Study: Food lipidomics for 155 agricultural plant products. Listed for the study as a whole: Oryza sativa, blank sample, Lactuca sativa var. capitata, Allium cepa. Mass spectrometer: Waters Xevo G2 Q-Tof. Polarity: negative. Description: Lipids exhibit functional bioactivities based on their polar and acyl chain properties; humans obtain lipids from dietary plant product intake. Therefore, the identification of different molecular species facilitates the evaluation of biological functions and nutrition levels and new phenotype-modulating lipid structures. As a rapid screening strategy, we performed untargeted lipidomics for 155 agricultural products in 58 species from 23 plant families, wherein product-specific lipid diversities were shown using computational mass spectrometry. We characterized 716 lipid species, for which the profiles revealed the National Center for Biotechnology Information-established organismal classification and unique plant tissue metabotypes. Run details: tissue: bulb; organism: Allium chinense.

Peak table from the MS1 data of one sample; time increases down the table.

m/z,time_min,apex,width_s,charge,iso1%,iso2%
137.010,4.38,3.7e2,2,-,-,-
713.510,4.38,3.0e2,3,-,-,-
124.051,4.38,1.8e2,4,-,-,-
669.452,4.39,4.9e2,2,1,52,-
142.884,4.40,2.7e2,16,-,-,-
121.041,4.41,3.0e2,3,-,-,-
789.527,4.41,2.9e2,4,-,-,-
758.454,4.41,2.7e2,3,-,-,-
125.035,4.41,2.2e2,10,-,-,-
693.452,4.41,3.2e2,3,-,-,-
191.015,4.42,3.8e2,1,-,-,-
1006.651,4.42,2.7e2,4,-,-,-
754.541,4.42,2.7e2,4,-,-,-
142.877,4.42,2.4e2,2,-,-,-
101.932,4.42,2.3e2,17,-,-,-
894.545,4.42,4.8e2,2,-,-,-
870.549,4.43,4.9e2,2,-,-,-
880.537,4.43,5.1e2,2,-,-,-
299.203,4.43,4.1e2,4,-,-,-
148.053,4.43,2.9e2,3,-,-,-
447.384,4.43,2.2e2,4,-,-,-
741.523,4.44,2.8e2,2,-,-,-
817.453,4.44,3.4e2,4,-,-,-
758.483,4.44,3.3e2,2,-,-,-
942.523,4.44,2.0e2,3,-,-,-
856.554,4.44,1.9e2,2,-,-,-
818.568,4.45,6.6e2,3,-,-,-
136.053,4.45,2.9e2,2,-,-,-
669.446,4.45,5.9e2,5,-,-,-
814.494,4.45,3.7e2,6,-,-,-
412.391,4.45,3.6e2,2,-,-,-
844.580,4.46,3.2e2,3,-,-,-
768.539,4.46,2.8e2,6,-,-,-
918.550,4.46,2.6e2,5,-,-,-
106.039,4.46,1.8e2,7,-,-,-
816.444,4.47,6.7e2,6,-,-,-
162.836,4.47,2.6e2,5,-,-,-
1434.064,4.49,6.0e2,5,-,-,-
674.482,4.49,4.4e2,5,-,-,-
796.548,4.49,4.1e2,7,-,-,-
1477.098,4.49,4.0e2,5,-,-,-
144.880,4.49,3.8e2,15,-,-,-
801.505,4.49,3.5e2,5,-,-,-
918.560,4.53,4.0e2,7,-,-,-
816.586,4.53,3.6e2,4,-,-,-
219.848,4.53,2.4e2,8,-,-,-
842.595,4.54,5.4e2,7,-,-,-
133.014,4.54,4.3e2,6,-,-,-
1455.058,4.54,2.6e2,5,-,-,-
744.549,4.55,6.8e2,4,-,-,-
822.571,4.55,4.6e2,5,-,-,-
322.713,4.55,3.1e2,5,-,-,-
770.567,4.55,1.8e2,5,-,-,-
111.011,4.56,2.3e2,5,-,-,-
840.579,4.56,4.5e2,5,1,66,-
255.820,4.56,2.4e2,3,-,-,-
785.556,4.56,2.0e2,2,-,-,-
693.449,4.56,2.0e2,9,-,-,-
669.449,4.58,3.7e2,2,-,-,-
873.579,4.58,3.0e2,3,-,-,-
854.530,4.58,2.6e2,7,-,-,-
485.286,4.58,1.9e2,2,-,-,-
142.885,4.59,3.2e2,1,-,-,-
121.039,4.59,2.0e2,9,-,-,-
587.466,4.59,6.3e2,4,-,-,-
299.201,4.59,5.0e2,3,-,-,-
123.056,4.59,4.0e2,2,-,-,-
944.549,4.59,2.5e2,4,-,-,-
197.811,4.60,4.0e2,4,-,-,-
882.557,4.60,2.6e2,6,-,-,-
793.532,4.60,2.1e2,4,-,-,-
878.535,4.60,2.1e2,3,-,-,-
320.719,4.60,5.8e2,2,-,-,-
106.040,4.60,3.8e2,2,-,-,-
795.560,4.60,3.7e2,4,-,-,-
703.398,4.60,3.6e2,1,-,-,-
918.575,4.60,2.3e2,2,-,-,-
101.931,4.60,1.9e2,5,-,-,-
868.599,4.61,2.0e2,4,-,-,-
148.051,4.61,2.8e2,2,-,-,-
883.561,4.61,2.4e2,3,-,-,-
734.461,4.62,4.6e2,2,-,-,-
730.542,4.62,3.4e2,2,-,-,-
134.038,4.62,2.1e2,4,-,-,-
715.519,4.62,6.1e2,1,1,50,54
714.511,4.62,4.9e2,4,-,-,-
844.586,4.62,3.1e2,2,-,-,-
111.007,4.62,2.0e2,5,-,-,-
806.593,4.63,7.0e2,5,-,-,-
832.596,4.63,6.0e2,4,1,20,-
142.883,4.63,6.0e2,2,-,-,-
822.568,4.63,5.5e2,4,-,-,-
845.580,4.63,4.5e2,3,-,-,-
842.470,4.63,2.7e2,2,-,-,-
806.582,4.63,6.3e2,2,-,-,-
818.576,4.63,4.6e2,2,-,-,-
848.575,4.63,4.4e2,4,-,-,-
219.846,4.63,3.2e2,2,-,-,-
101.934,4.63,2.7e2,4,-,-,-
732.587,4.64,4.2e2,1,-,-,-
318.717,4.64,3.8e2,3,-,-,-
320.720,4.64,3.4e2,2,-,-,-
221.844,4.65,3.8e2,1,-,-,-
146.963,4.65,2.4e2,2,-,-,-
299.204,4.65,6.7e2,1,-,-,-
195.809,4.65,5.5e2,8,-,-,-
819.561,4.66,5.8e2,3,-,-,-
699.497,4.66,4.8e2,3,-,-,-
714.500,4.66,3.3e2,3,-,-,-
199.803,4.67,3.7e2,4,-,-,-
769.565,4.67,3.5e2,3,-,-,-
845.561,4.67,2.0e2,2,-,-,-
898.581,4.67,3.3e2,2,-,-,-
146.878,4.67,2.1e2,5,-,-,-
822.547,4.69,4.1e2,2,-,-,-
182.838,4.69,3.0e2,3,-,-,-
674.484,4.69,2.9e2,2,-,-,-
137.036,4.69,2.1e2,2,-,-,-
669.451,4.69,6.7e2,3,-,-,-
159.973,4.69,2.7e2,3,-,-,-
195.812,4.70,4.6e2,1,-,-,-
693.446,4.70,3.3e2,2,-,-,-
743.548,4.70,2.7e2,2,-,-,-
847.583,4.70,5.5e2,5,-,-,-
111.008,4.70,3.6e2,2,-,-,-
769.423,4.70,2.2e2,2,-,-,-
821.573,4.70,5.3e2,2,-,-,-
199.804,4.70,3.5e2,3,-,-,-
144.880,4.71,5.9e2,6,-,-,-
829.575,4.71,5.0e2,4,-,-,-
794.540,4.72,5.1e2,3,-,-,-
806.585,4.72,3.8e2,2,-,-,-
583.522,4.72,3.1e2,2,-,-,-
142.882,4.72,2.9e2,8,-,-,-
840.587,4.72,2.7e2,2,-,-,-
133.013,4.72,4.0e2,3,-,-,-
101.935,4.72,3.6e2,3,-,-,-
857.618,4.73,2.5e2,3,-,-,-
148.049,4.73,2.2e2,3,-,-,-
759.461,4.73,2.5e2,2,-,-,-
116.026,4.73,1.9e2,1,-,-,-
822.572,4.73,4.3e2,2,-,-,-
775.612,4.73,4.0e2,1,-,-,-
818.543,4.74,5.9e2,1,-,-,-
107.026,4.74,3.7e2,1,-,-,-
841.563,4.74,3.5e2,1,-,-,-
130.040,4.74,2.0e2,2,-,-,-
261.890,4.74,1.8e2,2,-,-,-
219.841,4.75,6.3e2,2,-,-,-
299.206,4.75,4.0e2,3,-,-,-
121.040,4.75,3.6e2,4,-,-,-
670.458,4.75,2.0e2,4,-,-,-
774.594,4.75,4.8e2,2,-,-,-
806.570,4.75,3.3e2,2,-,-,-
846.578,4.75,2.8e2,3,-,-,-
816.537,4.75,3.2e2,1,-,-,-
669.428,4.76,2.4e2,2,-,-,-
694.452,4.77,2.1e2,2,-,-,-
669.455,4.77,5.0e2,1,-,-,-
769.452,4.77,4.2e2,1,-,-,-
107.022,4.77,3.8e2,2,-,-,-
674.476,4.77,3.7e2,3,-,-,-
734.471,4.77,3.2e2,3,-,-,-
134.894,4.77,3.2e2,2,-,-,-
106.043,4.77,2.5e2,2,-,-,-
773.419,4.77,1.9e2,2,-,-,-
714.507,4.78,4.8e2,3,-,-,-
200.858,4.78,4.6e2,2,-,-,-
774.612,4.78,2.8e2,2,-,-,-
693.445,4.78,2.5e2,3,-,-,-
144.919,4.78,2.5e2,2,-,-,-
699.501,4.78,5.5e2,4,-,-,-
856.610,4.78,5.0e2,5,-,-,-
760.474,4.78,3.4e2,2,-,-,-
861.664,4.79,2.9e2,2,-,-,-
261.895,4.79,2.4e2,2,-,-,-
115.921,4.79,2.1e2,2,-,-,-
159.977,4.80,5.0e2,1,-,-,-
794.555,4.80,4.9e2,3,-,-,-
828.592,4.80,4.6e2,2,-,-,-
130.040,4.80,2.1e2,1,-,-,-
862.665,4.81,5.3e2,2,-,-,-
940.528,4.81,3.0e2,3,-,-,-
818.593,4.81,2.7e2,3,-,-,-
698.488,4.81,6.5e2,5,-,-,-
144.880,4.81,4.9e2,2,-,-,-
758.466,4.81,3.4e2,6,-,-,-
882.557,4.81,2.1e2,5,-,-,-
877.632,4.81,6.8e2,4,1,42,-
851.617,4.81,3.8e2,4,-,-,-
669.451,4.81,3.7e2,2,-,-,-
814.641,4.82,5.3e2,2,-,-,-
852.624,4.82,4.9e2,3,-,-,-
974.625,4.82,4.9e2,3,-,-,-
878.632,4.82,3.1e2,2,-,-,-
124.050,4.82,2.5e2,2,-,-,-
831.592,4.82,5.1e2,5,-,-,-
819.557,4.82,3.5e2,2,-,-,-
119.023,4.82,3.0e2,2,-,-,-
200.859,4.83,2.8e2,2,-,-,-
803.564,4.84,4.8e2,2,-,-,-
714.501,4.84,4.6e2,2,-,-,-
670.451,4.84,4.6e2,3,-,-,-
320.715,4.84,4.4e2,10,-,-,-
133.012,4.85,4.7e2,2,-,-,-
111.010,4.85,4.4e2,2,-,-,-
219.842,4.85,5.0e2,2,-,-,-
827.567,4.85,3.2e2,4,-,-,-
975.609,4.85,3.0e2,2,-,-,-
318.716,4.85,3.0e2,2,-,-,-
821.561,4.85,2.7e2,2,-,-,-
199.805,4.85,4.4e2,5,-,-,-
221.841,4.85,3.4e2,4,-,-,-
191.026,4.86,5.0e2,3,-,-,-
698.476,4.86,4.9e2,2,-,-,-
820.548,4.86,3.0e2,1,-,-,-
826.553,4.86,5.1e2,2,-,-,-
769.433,4.86,4.3e2,3,-,-,-
674.488,4.86,3.6e2,2,-,-,-
734.465,4.86,3.3e2,3,-,-,-
219.845,4.87,5.0e2,5,-,-,-
475.418,4.87,4.5e2,3,-,-,-
795.451,4.87,4.4e2,1,-,-,-
197.806,4.87,4.9e2,3,-,-,-
182.836,4.87,2.7e2,5,-,-,-
146.964,4.87,2.6e2,3,-,-,-
195.810,4.88,5.4e2,7,-,-,-
698.480,4.88,6.4e2,2,-,-,-
546.454,4.88,4.3e2,2,-,-,-
828.558,4.88,2.9e2,3,-,-,-
138.023,4.88,2.6e2,2,-,-,-
731.432,4.89,1.9e2,3,-,-,-
771.368,4.89,6.2e2,3,-,-,-
804.583,4.89,6.1e2,3,-,-,-
514.425,4.89,5.2e2,2,-,-,-
758.601,4.89,4.0e2,3,-,-,-
758.450,4.90,4.9e2,2,-,-,-
1166.782,4.90,3.5e2,5,-,-,-
755.428,4.90,3.4e2,2,-,-,-
133.017,4.90,2.7e2,2,-,-,-
134.895,4.90,3.5e2,2,-,-,-
769.450,4.90,2.9e2,2,-,-,-
144.925,4.90,2.3e2,2,-,-,-
182.840,4.91,2.6e2,3,-,-,-
1203.759,4.91,2.4e2,2,-,-,-
793.431,4.91,2.1e2,2,-,-,-
1230.777,4.91,2.4e2,2,-,-,-
763.468,4.91,2.0e2,2,-,-,-
107.023,4.92,2.5e2,3,-,-,-
854.591,4.92,2.2e2,2,-,-,-
669.448,4.93,5.0e2,3,-,-,-
828.570,4.93,4.7e2,5,-,-,-
133.014,4.93,3.0e2,1,-,-,-
299.207,4.93,2.7e2,3,-,-,-
698.487,4.93,5.7e2,3,-,-,-
162.840,4.93,4.0e2,1,-,-,-
772.380,4.93,3.0e2,2,-,-,-
699.490,4.94,6.5e2,4,-,-,-
1204.745,4.94,2.1e2,4,-,-,-
1167.781,4.94,1.8e2,3,-,-,-
795.440,4.94,6.3e2,2,-,-,-
191.016,4.94,4.2e2,2,-,-,-
673.481,4.95,6.8e2,5,-,-,-
101.932,4.95,4.5e2,2,-,-,-
868.608,4.95,3.9e2,3,-,-,-
257.823,4.95,1.8e2,3,-,-,-
106.041,4.95,5.3e2,1,-,-,-
320.718,4.95,3.4e2,4,-,-,-
699.499,4.96,4.4e2,3,1,57,-
142.882,4.96,5.2e2,2,-,-,-
734.459,4.96,4.5e2,2,-,-,-
859.608,4.96,2.5e2,1,-,-,-
137.011,4.96,1.9e2,4,-,-,-
221.841,4.96,5.7e2,2,-,-,-
322.714,4.96,4.6e2,6,-,-,-
134.037,4.96,2.0e2,4,-,-,-
844.588,4.97,6.0e2,2,1,59,-
197.812,4.97,4.8e2,2,-,-,-
829.575,4.97,3.2e2,4,-,-,-
865.577,4.97,2.2e2,4,-,-,-
130.041,4.97,1.9e2,5,-,-,-
219.841,4.97,3.5e2,3,-,-,-
136.893,4.98,2.3e2,2,-,-,-
255.820,4.98,2.1e2,2,-,-,-
940.541,4.98,4.0e2,2,-,-,-
833.619,4.98,2.4e2,3,-,-,-
794.442,4.99,1.8e2,3,-,-,-
869.625,4.99,2.2e2,4,-,-,-
121.039,5.00,3.2e2,3,-,-,-
819.545,5.00,3.0e2,3,-,-,-
144.924,5.00,2.3e2,3,-,-,-
734.462,5.00,3.3e2,2,-,-,-
142.886,5.00,3.2e2,3,-,-,-
199.809,5.00,2.5e2,2,-,-,-
148.049,5.00,2.1e2,1,-,-,-
299.202,5.01,4.2e2,6,-,-,-
320.712,5.01,4.9e2,3,-,-,-
830.570,5.01,3.3e2,2,-,-,-
187.947,5.01,2.7e2,2,-,-,-
844.602,5.01,6.0e2,2,-,-,-
962.564,5.01,3.2e2,2,-,-,-
134.898,5.01,2.7e2,3,-,-,-
771.385,5.02,1.9e2,1,-,-,-
191.021,5.02,2.4e2,2,-,-,-
868.598,5.03,2.8e2,4,-,-,-
988.625,5.03,2.8e2,2,-,-,-
833.583,5.03,4.2e2,2,-,-,-
874.663,5.03,3.2e2,2,-,-,-
927.561,5.04,3.2e2,4,-,-,-
693.447,5.04,2.4e2,1,-,-,-
318.718,5.04,2.1e2,3,-,-,-
616.504,5.04,4.4e2,3,-,-,-
830.595,5.04,4.2e2,3,-,-,-
670.440,5.04,3.1e2,3,-,-,-
123.060,5.05,4.1e2,3,-,-,-
942.531,5.05,3.2e2,1,-,-,-
221.841,5.05,6.8e2,1,-,-,-
195.812,5.05,6.5e2,2,-,-,-
121.040,5.06,3.6e2,3,-,-,-
324.720,5.06,2.7e2,3,-,-,-
107.026,5.06,2.3e2,4,-,-,-
106.043,5.06,2.3e2,2,-,-,-
674.498,5.06,3.0e2,5,-,-,-
844.605,5.07,4.5e2,2,-,-,-
700.500,5.07,3.6e2,2,-,-,-
771.400,5.07,3.5e2,3,-,-,-
827.555,5.07,2.2e2,2,-,-,-
795.432,5.07,4.6e2,2,-,-,-
828.573,5.07,3.5e2,4,-,-,-
320.717,5.08,6.0e2,2,-,-,-
159.975,5.08,3.9e2,2,-,-,-
197.807,5.08,5.6e2,3,-,-,-
142.883,5.08,4.2e2,4,-,-,-
136.053,5.08,2.1e2,3,-,-,-
698.489,5.09,6.7e2,4,-,-,-
759.471,5.09,3.9e2,2,-,-,-
162.843,5.09,2.1e2,3,-,-,-
133.015,5.09,2.1e2,2,-,-,-
940.537,5.09,1.8e2,2,-,-,-
796.585,5.09,3.9e2,2,-,-,-
195.815,5.09,6.4e2,2,-,-,-
134.894,5.11,3.4e2,2,-,-,-
828.579,5.11,3.0e2,4,-,-,-
761.636,5.11,2.7e2,2,-,-,-
286.754,5.11,3.1e2,3,-,-,-
669.447,5.12,4.8e2,4,-,-,-
255.821,5.12,4.6e2,2,-,-,-
758.460,5.12,4.0e2,2,-,-,-
102.933,5.12,3.8e2,1,-,-,-
793.430,5.12,3.2e2,3,-,-,-
123.055,5.12,2.5e2,4,-,-,-
735.464,5.12,2.4e2,2,-,-,-
868.607,5.12,2.3e2,3,-,-,-
820.524,5.12,2.2e2,2,-,-,-
134.036,5.12,2.0e2,2,-,-,-
199.806,5.12,4.3e2,2,-,-,-
116.925,5.12,2.2e2,2,-,-,-
826.559,5.12,3.6e2,7,-,-,-
734.456,5.13,3.9e2,3,-,-,-
144.924,5.13,2.5e2,1,-,-,-
736.470,5.13,2.4e2,1,-,-,-
139.009,5.14,2.2e2,3,-,-,-
859.623,5.14,1.8e2,2,-,-,-
803.564,5.14,1.8e2,3,-,-,-
199.803,5.14,5.3e2,9,-,-,-
856.596,5.15,6.1e2,2,-,-,-
195.811,5.15,5.9e2,7,-,-,-
191.020,5.15,4.2e2,4,-,-,-
159.983,5.15,3.3e2,2,-,-,-
142.041,5.15,2.0e2,2,-,-,-
804.571,5.15,2.3e2,2,-,-,-
130.040,5.16,3.2e2,2,-,-,-
173.012,5.16,2.5e2,2,-,-,-
169.872,5.17,4.6e2,2,-,-,-
159.977,5.17,4.4e2,2,-,-,-
146.881,5.17,2.4e2,4,-,-,-
734.460,5.17,2.6e2,2,-,-,-
647.576,5.17,1.8e2,3,-,-,-
868.606,5.18,3.2e2,2,-,-,-
121.041,5.18,3.0e2,2,-,-,-
715.594,5.18,2.5e2,2,-,-,-
225.800,5.18,1.8e2,2,-,-,-
669.459,5.19,5.3e2,3,-,-,-
197.806,5.19,6.8e2,4,-,-,-
698.490,5.19,5.8e2,3,-,-,-
628.553,5.19,3.0e2,2,-,-,-
769.417,5.19,2.2e2,4,-,-,-
723.542,5.20,2.1e2,1,-,-,-
142.883,5.20,6.1e2,3,-,-,-
652.586,5.20,2.5e2,2,-,-,-
162.841,5.20,2.2e2,3,-,-,-
843.583,5.21,4.7e2,3,-,-,-
221.845,5.21,4.3e2,3,-,-,-
858.616,5.21,4.2e2,4,-,-,-
106.041,5.21,3.1e2,3,-,-,-
698.600,5.21,2.8e2,2,-,-,-
828.581,5.21,2.7e2,3,-,-,-
545.427,5.21,2.0e2,3,-,-,-
299.205,5.21,4.4e2,3,-,-,-
148.050,5.21,3.3e2,1,-,-,-
